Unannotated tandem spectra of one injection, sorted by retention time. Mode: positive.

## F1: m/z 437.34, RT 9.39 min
149.043	3
204.078	4
237.216	5
267.024	5
322.874	5
378.658	4
380.662	8
390.929	24
392.032	100
401.979	4
419.143	17
429.166	5
430.938	5

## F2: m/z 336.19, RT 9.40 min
119.855	10
143.088	46
165.958	77
170.954	100
204.973	9
259.328	3
295.044	5
301.103	4
313.677	5
318.156	20
319.031	8

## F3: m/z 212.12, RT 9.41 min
93.901	62
119.047	77
122.157	8
156.096	7
170.057	26
170.899	45
173.948	4
176.962	4
182.058	5
194.021	25
195.140	100
197.049	6
203.077	5

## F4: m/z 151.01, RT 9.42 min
88.929	19
107.061	5
109.865	21
123.015	6
130.154	100
132.916	17
138.979	23

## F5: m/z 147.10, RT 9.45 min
73.928	9
76.880	15
90.999	22
95.122	7
97.058	8
104.908	17
108.862	3
110.864	5
119.006	100
128.991	29
138.047	15

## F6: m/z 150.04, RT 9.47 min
81.905	17
88.021	8
104.122	8
104.991	31
108.027	6
108.934	38
110.041	6
113.939	13
127.028	7
129.942	10
131.999	100
132.934	50
139.997	42
141.887	27
147.106	22

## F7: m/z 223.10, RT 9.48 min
149.074	5
161.065	3
163.114	6
163.945	3
166.154	4
176.980	100
178.076	12
181.047	3
181.912	8
191.121	6
195.032	4
205.136	24

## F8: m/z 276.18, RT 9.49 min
209.183	5
213.053	93
218.147	3
230.197	7
230.960	15
234.806	100
241.045	10
254.019	6
254.939	6
258.215	47
259.019	23

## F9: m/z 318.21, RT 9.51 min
161.042	40
175.136	26
195.108	17
201.241	45
203.190	45
204.962	19
213.159	55
215.233	16
227.066	70
229.034	12
231.192	13
237.075	14
241.131	36
254.878	20
259.074	13
271.281	15
277.111	17
283.168	81
300.103	100
300.946	52
309.935	13
312.227	20

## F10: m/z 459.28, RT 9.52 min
133.016	46
174.971	12
177.063	100
220.938	23
265.111	27
309.081	32
313.204	10
327.254	31
341.384	9
353.198	14
367.144	8
367.827	17
371.132	64
397.119	10
414.088	11
414.691	8
415.291	51
422.980	28
441.143	63
442.087	17
444.214	29
452.697	11

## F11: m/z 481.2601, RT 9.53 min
218.983	14
238.867	23
267.135	20
278.297	15
316.215	18
366.784	19
372.656	14
385.306	16
388.371	18
391.948	15
401.208	13
420.942	32
436.167	46
444.480	26
445.223	42
452.156	21
460.974	23
462.719	35
463.253	100
464.031	25
471.746	84
472.701	28

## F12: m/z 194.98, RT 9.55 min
88.890	4
133.101	5
135.010	17
135.953	4
137.993	7
152.974	5
153.849	100
162.912	3
166.171	3
173.863	6
177.077	11

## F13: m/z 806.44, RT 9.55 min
329.339	16
344.115	14
399.322	17
419.261	20
433.205	12
459.147	18
468.280	17
496.566	21
577.338	21
622.120	16
713.742	17
716.572	20
717.302	26
721.284	23
724.834	18
725.369	19
749.935	80
753.911	31
761.177	29
788.273	23
796.511	66
797.343	100

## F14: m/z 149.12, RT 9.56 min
72.924	18
83.037	5
103.983	14
104.953	22
105.939	9
106.947	70
107.881	4
120.937	31
128.075	29
131.079	100
131.968	10
133.126	10
138.045	15

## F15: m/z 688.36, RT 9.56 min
261.004	33
359.149	55
437.985	21
474.494	36
494.836	26
508.212	22
516.369	55
551.254	22
557.740	66
571.283	29
573.835	31
591.219	58
595.991	22
608.440	34
622.798	100
630.022	32
646.059	60
652.209	47
655.756	27
666.923	35
670.306	94
679.363	88

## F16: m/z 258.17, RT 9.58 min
131.027	8
150.042	6
152.113	5
154.002	5
160.953	4
164.168	4
168.102	7
170.956	14
175.987	11
184.046	4
205.173	6
212.112	4
213.062	22
216.982	61
222.974	8
225.136	4
226.043	42
240.016	54
240.985	100
242.984	8
248.840	12
252.747	24

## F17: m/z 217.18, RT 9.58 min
72.954	24
97.028	25
110.922	23
124.987	21
127.022	64
136.933	14
143.144	10
155.092	33
157.169	11
158.800	25
170.935	76
172.071	50
173.035	41
174.927	38
175.980	54
181.128	18
184.963	17
187.020	22
189.062	37
199.002	100
200.029	82
205.256	18

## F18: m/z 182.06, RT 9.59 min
99.877	21
114.061	4
122.099	8
123.117	7
140.099	7
158.949	9
160.889	5
164.112	100
165.126	16
170.137	56
173.005	4

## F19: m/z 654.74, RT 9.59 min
276.081	44
295.018	34
309.674	33
394.134	66
413.033	40
419.219	57
422.204	57
468.119	48
471.387	38
499.197	39
511.254	80
554.767	39
559.140	98
573.934	35
597.471	58
602.894	62
604.150	86
608.894	49
636.358	100
640.548	45
645.327	65
646.059	48

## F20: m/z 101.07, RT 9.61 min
55.963	31
57.989	100
79.959	23
88.922	54
92.083	11

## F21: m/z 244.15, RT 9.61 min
106.952	3
136.999	4
162.065	4
169.130	9
181.079	7
184.119	4
198.089	12
199.099	100
200.063	5
202.203	10
222.914	13
226.164	51
227.016	21
233.283	3
235.160	22

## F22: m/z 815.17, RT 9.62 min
414.329	21
448.139	28
610.198	17
646.693	10
658.434	31
664.923	23
675.112	9
680.848	14
683.460	44
691.617	12
709.467	16
724.553	23
762.503	16
766.386	16
779.479	14
782.960	52
793.217	19
794.405	22
796.446	14
797.326	100
798.228	14
800.169	14

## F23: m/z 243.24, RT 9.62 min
96.937	3
197.052	7
198.148	100
200.186	7
202.024	6
225.127	17
225.977	4

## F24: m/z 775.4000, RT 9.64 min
336.215	12
456.401	7
462.389	6
511.063	7
543.253	11
604.646	7
607.890	15
650.836	11
656.674	7
681.006	15
681.832	7
692.344	7
711.296	7
716.074	11
717.320	27
721.779	15
730.398	100
731.061	11
731.994	9
743.312	12
757.279	13
758.268	9

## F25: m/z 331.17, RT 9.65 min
165.082	6
194.906	10
216.913	53
227.075	35
242.036	4
243.201	4
265.291	5
269.096	11
272.730	13
285.055	16
286.055	9
290.821	24
294.930	75
296.159	9
299.067	13
299.817	8
302.204	9
302.783	7
307.904	14
313.082	100
314.028	32
325.055	30

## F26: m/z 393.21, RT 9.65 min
148.949	24
149.915	18
151.005	5
166.815	6
168.964	4
200.072	16
201.156	6
223.009	35
228.025	100
261.272	4
262.230	5
279.809	16
280.895	4
298.260	4
311.179	4
316.795	5
336.937	4
346.932	6
351.854	7
357.746	5
375.193	55
376.351	10

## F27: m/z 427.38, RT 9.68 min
128.925	22
141.169	5
251.239	11
269.014	100
285.226	5
286.997	51
365.945	6
368.128	6
371.249	3
381.148	17
391.040	5
391.978	3
399.158	11
408.975	36
414.401	15
417.938	17
418.808	5

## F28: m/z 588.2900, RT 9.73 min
229.020	24
354.885	11
357.164	13
373.208	11
391.019	44
441.133	15
455.245	10
470.182	15
483.280	13
490.460	10
498.822	19
501.142	11
534.551	13
535.287	60
543.475	28
544.290	10
551.462	12
552.824	100
556.004	45
569.465	30
570.173	23
580.139	29

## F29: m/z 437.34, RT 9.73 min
329.201	4
390.962	22
392.072	100
419.115	20
419.719	7
427.694	5
429.338	4

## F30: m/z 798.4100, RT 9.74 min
324.075	32
374.252	24
383.659	21
392.057	19
416.238	22
472.127	27
482.400	27
573.533	17
575.339	21
631.511	17
633.192	100
645.413	31
707.110	33
754.051	24
760.292	33
762.105	54
771.338	25
776.623	50
780.355	28
786.739	25
788.848	71
789.880	23

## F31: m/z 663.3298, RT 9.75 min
229.111	100
279.077	10
341.133	9
344.170	39
347.072	13
435.066	92
437.364	7
477.546	8
506.969	39
514.183	7
528.723	5
532.128	27
534.773	5
547.082	10
551.127	19
590.829	8
624.928	7
626.228	7
636.368	9
644.119	5
644.641	6
645.454	17

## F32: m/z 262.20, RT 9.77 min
112.925	4
141.093	3
162.175	9
162.991	5
167.003	34
173.000	7
184.851	39
190.997	3
196.093	6
199.122	100
203.121	3
209.022	13
219.063	10
220.124	55
220.869	14
222.811	7
227.247	4
229.949	14
235.176	11
244.050	32
244.993	46
247.937	6

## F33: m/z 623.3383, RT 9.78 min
258.169	7
343.198	12
353.121	15
371.080	27
396.256	4
407.081	6
414.218	13
423.005	5
424.069	36
442.190	100
560.511	4
578.553	3
586.682	4
604.336	5
605.261	3
614.040	8

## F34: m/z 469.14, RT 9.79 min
165.951	15
276.039	32
285.820	4
304.019	100
355.083	3
451.066	32
460.500	4

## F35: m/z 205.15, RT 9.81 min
83.111	4
99.035	4
115.862	9
121.046	21
124.001	5
130.869	5
134.044	8
145.081	22
149.038	4
158.990	19
160.082	7
160.950	8
163.063	8
163.893	6
175.953	10
176.878	35
183.987	18
187.094	100

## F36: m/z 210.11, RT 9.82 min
109.125	7
127.126	4
139.875	5
151.120	10
164.203	12
164.938	26
166.041	12
168.133	6
168.850	100
178.232	28
181.027	9
181.874	7
186.912	11
192.071	83
193.101	80
194.097	48
201.254	27

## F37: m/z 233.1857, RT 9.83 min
188.024	23
188.965	100
192.987	6
199.019	4
216.010	10
216.901	27

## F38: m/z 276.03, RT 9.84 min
188.205	7
197.229	6
212.115	3
216.151	8
217.165	4
225.178	4
234.934	100
239.986	29
254.193	6
257.272	27
258.139	39
258.973	26
267.048	7

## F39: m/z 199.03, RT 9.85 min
66.884	12
68.886	33
70.930	11
71.995	15
82.900	87
84.931	12
85.979	12
92.960	27
94.899	45
96.924	86
99.960	26
107.008	55
109.029	13
110.898	25
113.994	23
120.972	38
124.910	14
128.125	15
157.883	100
163.080	19
180.126	14
181.057	23

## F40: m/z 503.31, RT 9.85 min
175.177	20
177.086	51
221.057	67
239.235	15
283.120	16
302.017	7
309.122	41
353.258	46
397.332	17
415.268	89
421.447	9
430.197	9
441.058	21
444.747	12
459.030	67
459.552	11
461.730	19
473.009	8
485.168	100
487.853	13
488.934	12
494.737	12

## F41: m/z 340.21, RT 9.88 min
185.188	3
245.150	6
262.210	89
280.154	100
295.002	10
304.163	4
322.234	20

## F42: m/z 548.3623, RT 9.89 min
177.142	4
309.068	3
352.747	5
383.324	3
397.225	9
415.362	10
449.341	3
459.180	5
497.589	3
502.205	7
503.224	100
512.981	4
530.217	18
531.108	9
535.247	7
536.620	6
539.178	10
539.815	5

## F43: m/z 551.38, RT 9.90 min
311.003	21
385.071	15
387.206	12
395.375	20
412.655	14
413.207	52
433.658	10
437.213	11
443.205	13
461.380	20
474.515	10
476.478	11
479.132	41
486.127	11
497.118	59
505.168	15
515.279	100
529.797	10
533.316	98
541.637	16
542.290	20
544.696	11

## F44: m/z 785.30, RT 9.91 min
392.021	9
489.232	6
491.063	6
507.369	11
529.287	7
592.260	33
599.767	6
602.097	25
620.123	100
636.422	7
654.534	13
663.069	7
710.878	13
711.842	6
717.767	11
721.535	9
745.413	8
749.191	11
754.905	10
767.122	6
775.712	6
777.025	10

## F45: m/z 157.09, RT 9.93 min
115.888	53
129.119	3
138.890	100
139.946	5
145.103	5

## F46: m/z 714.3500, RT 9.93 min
293.907	3
337.251	4
378.004	5
425.258	4
462.265	5
500.166	47
519.321	10
536.185	8
554.013	24
564.199	56
567.237	4
582.221	100
611.218	4
621.265	48
639.160	30
678.242	3
696.255	39
696.832	7
706.080	5

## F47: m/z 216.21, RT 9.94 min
96.074	4
142.045	4
144.988	3
156.162	4
171.152	11
172.806	3
174.883	34
185.010	3
197.910	100
199.053	19

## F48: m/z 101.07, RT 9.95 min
58.845	74
59.823	100
72.872	9
83.018	24

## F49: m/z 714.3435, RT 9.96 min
337.178	15
361.331	21
379.160	12
402.253	9
420.192	8
489.235	9
501.282	39
537.103	15
539.151	11
555.264	21
564.124	19
565.162	91
582.126	16
583.026	100
583.614	14
604.220	11
612.245	10
622.459	43
640.253	47
697.153	43
697.678	39
703.838	25

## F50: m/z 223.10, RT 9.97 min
163.042	15
177.011	100
178.040	9
181.922	3
202.202	4
205.116	24
206.906	3

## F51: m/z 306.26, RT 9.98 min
144.866	14
217.161	4
265.115	3
269.744	4
289.055	100
296.990	3

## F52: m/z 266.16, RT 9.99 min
84.915	4
94.951	12
101.047	12
102.995	19
113.044	65
118.928	19
134.912	6
139.127	17
156.026	7
187.058	100
193.147	8
220.125	11
221.199	16
225.054	13
229.785	8
231.209	7
233.878	7
236.196	15
238.089	8
245.082	13
248.274	52
249.023	56

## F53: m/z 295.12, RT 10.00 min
108.904	26
122.967	11
151.011	22
166.974	17
168.932	34
185.042	11
187.148	8
194.965	14
199.139	7
207.158	7
212.166	7
213.017	27
215.097	37
217.009	20
231.027	25
235.154	15
241.124	21
259.021	100
277.003	76
278.140	9
285.267	11
288.885	7

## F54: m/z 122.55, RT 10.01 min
65.920	80
66.915	26
75.087	29
80.942	9
84.003	38
86.001	12
93.000	4
95.130	100
100.895	24
102.071	62
104.086	23
104.952	10
107.935	73

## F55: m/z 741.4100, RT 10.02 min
262.002	4
280.972	5
299.051	4
373.111	7
397.940	5
432.017	4
492.393	4
495.114	8
496.361	5
509.901	8
513.186	100
528.232	8
582.490	4
610.074	8
635.489	10
659.363	4
666.318	5
705.026	18
712.477	5
714.337	5
724.135	15
728.998	5

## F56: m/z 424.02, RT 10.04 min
204.070	14
275.930	11
319.147	13
338.123	10
342.840	29
343.823	14
358.683	32
359.309	19
364.354	12
366.265	10
370.097	30
387.236	11
388.140	12
391.099	40
395.402	11
403.455	39
405.245	100
406.206	45
407.041	16
414.991	24
415.731	53
416.255	14

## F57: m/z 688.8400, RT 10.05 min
287.887	46
426.037	25
486.272	20
520.972	29
538.923	34
540.117	47
546.931	20
557.296	74
587.700	22
613.272	33
634.341	31
643.839	21
648.090	23
650.234	61
653.092	23
666.616	34
670.133	20
673.170	22
677.872	49
678.878	26
679.397	40
680.216	100

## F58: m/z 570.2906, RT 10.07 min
253.207	4
273.125	4
310.869	3
318.193	12
400.070	21
405.156	5
439.859	7
441.046	4
453.104	21
480.306	4
481.005	100
503.035	3
503.613	14
504.900	3
551.996	31
552.965	8
555.373	5
561.328	4
562.012	7

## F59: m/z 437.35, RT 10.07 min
204.142	3
292.295	5
338.166	3
363.893	4
391.222	21
392.082	100
395.654	3
401.116	11
419.033	7
421.517	6
430.876	3

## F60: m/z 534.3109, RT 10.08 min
220.888	6
259.010	5
269.036	4
278.908	7
320.338	4
339.171	3
368.004	4
387.239	5
393.866	4
433.196	3
459.360	10
471.928	4
478.894	7
480.768	10
490.985	10
491.813	5
500.908	4
517.195	67
518.289	100
526.274	17

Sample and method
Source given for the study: sea water
Instrument: TSQ Vantage (Thermo Scientific)
Sample: setting: coastal bay, surface water; method: reverse phase LC, TSQ Vantage SRM, ESI; material: surface seawater
Title: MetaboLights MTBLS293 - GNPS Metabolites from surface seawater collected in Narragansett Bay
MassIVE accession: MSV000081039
